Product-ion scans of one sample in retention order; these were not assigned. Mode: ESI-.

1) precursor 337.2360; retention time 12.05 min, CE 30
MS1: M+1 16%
#1 mz:59.0137 ab:12
#2 mz:97.0309 ab:1
#3 mz:255.2331 ab:100
#4 mz:337.2364 ab:20

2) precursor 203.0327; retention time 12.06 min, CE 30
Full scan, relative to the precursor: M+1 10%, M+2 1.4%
#1 mz:59.0138 ab:3
#2 mz:121.0295 ab:100
#3 mz:160.8926 ab:2
#4 mz:203.0340 ab:2

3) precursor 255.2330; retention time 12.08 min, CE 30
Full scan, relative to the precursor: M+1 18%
#1 mz:71.9266 ab:1
#2 mz:255.2331 ab:100

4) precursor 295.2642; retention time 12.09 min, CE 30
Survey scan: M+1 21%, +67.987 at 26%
#1 mz:71.9334 ab:2
#2 mz:295.2643 ab:100

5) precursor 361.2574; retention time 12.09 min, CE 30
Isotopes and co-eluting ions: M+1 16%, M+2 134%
#1 mz:97.0275 ab:25
#2 mz:97.0343 ab:12
#3 mz:99.8651 ab:6
#4 mz:104.0214 ab:7
#5 mz:105.0171 ab:100
#6 mz:255.2336 ab:59
#7 mz:279.2327 ab:23
#8 mz:282.2363 ab:6

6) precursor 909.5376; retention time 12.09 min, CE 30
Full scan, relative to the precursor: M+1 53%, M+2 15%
#1 mz:78.9591 ab:57
#2 mz:125.0977 ab:20
#3 mz:152.9962 ab:49
#4 mz:171.1035 ab:29
#5 mz:187.0982 ab:29
#6 mz:223.0007 ab:19
#7 mz:241.0122 ab:92
#8 mz:253.2170 ab:17
#9 mz:279.1768 ab:13
#10 mz:281.2492 ab:100
#11 mz:297.0375 ab:19
#12 mz:392.7564 ab:16
#13 mz:416.7840 ab:12
#14 mz:417.2430 ab:14
#15 mz:490.3969 ab:12
#16 mz:522.2007 ab:14
#17 mz:745.4909 ab:12
#18 mz:751.4101 ab:16
#19 mz:767.4084 ab:21

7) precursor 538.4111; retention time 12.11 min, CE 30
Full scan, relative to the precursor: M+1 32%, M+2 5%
#1 mz:55.0187 ab:3
#2 mz:59.9117 ab:2
#3 mz:71.0137 ab:2
#4 mz:72.0616 ab:2
#5 mz:75.9877 ab:2
#6 mz:97.0313 ab:3
#7 mz:99.0088 ab:100
#8 mz:244.0923 ab:2
#9 mz:267.9440 ab:2
#10 mz:460.3473 ab:3

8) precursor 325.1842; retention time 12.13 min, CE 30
#1 mz:72.0940 ab:7
#2 mz:97.0269 ab:2
#3 mz:97.0328 ab:3
#4 mz:105.0216 ab:1
#5 mz:123.9276 ab:1
#6 mz:183.0125 ab:4
#7 mz:325.1844 ab:100

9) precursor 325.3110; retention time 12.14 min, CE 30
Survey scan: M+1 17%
#1 mz:97.0285 ab:1
#2 mz:183.0120 ab:3
#3 mz:184.0209 ab:1
#4 mz:214.1384 ab:1
#5 mz:291.1674 ab:1
#6 mz:302.8655 ab:1
#7 mz:325.3110 ab:100

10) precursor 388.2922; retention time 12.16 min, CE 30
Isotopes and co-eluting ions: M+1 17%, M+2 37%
#1 mz:78.0086 ab:1
#2 mz:97.0277 ab:2
#3 mz:103.0249 ab:3
#4 mz:104.0210 ab:100
#5 mz:105.0170 ab:2
#6 mz:282.2539 ab:2
#7 mz:283.2643 ab:81
#8 mz:284.2681 ab:4

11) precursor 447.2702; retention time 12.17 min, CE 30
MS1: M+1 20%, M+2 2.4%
#1 mz:59.0137 ab:34
#2 mz:97.0321 ab:1
#3 mz:141.0170 ab:27
#4 mz:283.2643 ab:100
#5 mz:365.2674 ab:61

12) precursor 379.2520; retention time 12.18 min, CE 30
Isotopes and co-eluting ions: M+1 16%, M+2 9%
#1 mz:71.3868 ab:1
#2 mz:71.3913 ab:2
#3 mz:97.0295 ab:1
#4 mz:283.2643 ab:100

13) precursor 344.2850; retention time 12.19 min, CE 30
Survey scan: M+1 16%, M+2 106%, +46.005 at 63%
#1 mz:97.0290 ab:2
#2 mz:283.2643 ab:100
#3 mz:284.2675 ab:9

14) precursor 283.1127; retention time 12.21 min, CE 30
#1 mz:283.2643 ab:100
#2 mz:283.3293 ab:1

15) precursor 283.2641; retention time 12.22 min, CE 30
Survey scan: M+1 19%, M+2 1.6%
#1 mz:72.3415 ab:1
#2 mz:283.2643 ab:100

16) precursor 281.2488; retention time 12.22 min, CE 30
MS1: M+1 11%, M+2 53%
#1 mz:72.3245 ab:1
#2 mz:281.2486 ab:100

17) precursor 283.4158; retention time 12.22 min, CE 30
#1 mz:283.2643 ab:100

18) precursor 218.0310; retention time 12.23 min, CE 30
#1 mz:59.0137 ab:1
#2 mz:86.0104 ab:2
#3 mz:87.0064 ab:2
#4 mz:97.0296 ab:1
#5 mz:200.0204 ab:2
#6 mz:218.0312 ab:100

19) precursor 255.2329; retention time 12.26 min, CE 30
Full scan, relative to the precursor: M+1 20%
#1 mz:97.0301 ab:1
#2 mz:255.2331 ab:100

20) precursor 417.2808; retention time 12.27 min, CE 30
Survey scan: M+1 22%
#1 mz:59.0137 ab:6
#2 mz:95.9840 ab:1
#3 mz:97.0269 ab:2
#4 mz:97.0323 ab:2
#5 mz:132.0128 ab:14
#6 mz:133.0093 ab:100
#7 mz:134.8722 ab:2
#8 mz:190.7820 ab:1
#9 mz:247.9764 ab:1
#10 mz:283.2643 ab:97
#11 mz:284.2677 ab:15
#12 mz:417.2829 ab:4

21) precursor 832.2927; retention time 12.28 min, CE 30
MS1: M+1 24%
#1 mz:59.0137 ab:100
#2 mz:97.0277 ab:16
#3 mz:97.0344 ab:7
#4 mz:182.2332 ab:3
#5 mz:216.9496 ab:4
#6 mz:282.2806 ab:35
#7 mz:283.2655 ab:4
#8 mz:320.2304 ab:3
#9 mz:367.3012 ab:3
#10 mz:689.7015 ab:4
#11 mz:746.9357 ab:5

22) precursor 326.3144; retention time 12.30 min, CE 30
#1 mz:97.0264 ab:3
#2 mz:97.0332 ab:3
#3 mz:114.9867 ab:1
#4 mz:140.0142 ab:1
#5 mz:164.1480 ab:1
#6 mz:201.9481 ab:1
#7 mz:234.1230 ab:1
#8 mz:326.3146 ab:100

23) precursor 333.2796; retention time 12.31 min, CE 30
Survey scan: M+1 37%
#1 mz:59.0136 ab:3
#2 mz:71.0347 ab:1
#3 mz:97.0294 ab:1
#4 mz:98.8631 ab:1
#5 mz:249.9141 ab:1
#6 mz:315.1062 ab:1
#7 mz:333.2801 ab:100

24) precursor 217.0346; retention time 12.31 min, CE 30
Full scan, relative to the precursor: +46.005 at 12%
#1 mz:59.0137 ab:30
#2 mz:86.0103 ab:3
#3 mz:87.0064 ab:1
#4 mz:97.0323 ab:3
#5 mz:116.9398 ab:1
#6 mz:121.0296 ab:1
#7 mz:160.1609 ab:1
#8 mz:174.9925 ab:13
#9 mz:199.0237 ab:2
#10 mz:217.0347 ab:100

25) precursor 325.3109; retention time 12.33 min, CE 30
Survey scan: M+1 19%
#1 mz:183.0116 ab:1
#2 mz:325.3111 ab:100

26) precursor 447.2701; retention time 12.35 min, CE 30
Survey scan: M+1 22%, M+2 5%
#1 mz:59.0137 ab:35
#2 mz:97.0324 ab:2
#3 mz:141.0170 ab:26
#4 mz:283.2643 ab:100
#5 mz:365.2673 ab:60

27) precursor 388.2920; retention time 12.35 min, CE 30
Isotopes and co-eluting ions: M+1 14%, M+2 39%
#1 mz:81.8951 ab:1
#2 mz:97.0257 ab:2
#3 mz:97.0324 ab:6
#4 mz:103.0246 ab:2
#5 mz:104.0209 ab:100
#6 mz:258.1662 ab:1
#7 mz:283.2644 ab:79
#8 mz:284.2674 ab:5
#9 mz:326.3154 ab:2

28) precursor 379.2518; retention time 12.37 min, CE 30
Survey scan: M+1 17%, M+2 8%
#1 mz:72.7951 ab:1
#2 mz:283.2644 ab:100

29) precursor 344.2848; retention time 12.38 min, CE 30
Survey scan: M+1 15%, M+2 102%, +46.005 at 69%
#1 mz:97.0274 ab:2
#2 mz:283.2643 ab:100
#3 mz:284.2676 ab:8

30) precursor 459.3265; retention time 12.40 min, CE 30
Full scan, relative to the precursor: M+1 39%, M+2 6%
#1 mz:51.0361 ab:1
#2 mz:51.0387 ab:5
#3 mz:97.0294 ab:1
#4 mz:175.0210 ab:1
#5 mz:403.2669 ab:1
#6 mz:459.3270 ab:100

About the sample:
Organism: Mus musculus
Mass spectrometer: Thermo Q Exactive Plus Orbitrap
Preparation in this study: Cell pellets extracted with methyl-tert-butyl ether in HCl/methanol with SPLASH lipid standards; organic phase dried. Reversed-phase C18 LC (Vanquish Horizon), Q Exactive Plus, positive and negative modes, ddMS2.
Method: negative ionization, reversed phase lipidomics
Time: 48 hours after transfection
Strain: N2A Piezo1 knockout cell line
Material: Neuro2A cells
Sample: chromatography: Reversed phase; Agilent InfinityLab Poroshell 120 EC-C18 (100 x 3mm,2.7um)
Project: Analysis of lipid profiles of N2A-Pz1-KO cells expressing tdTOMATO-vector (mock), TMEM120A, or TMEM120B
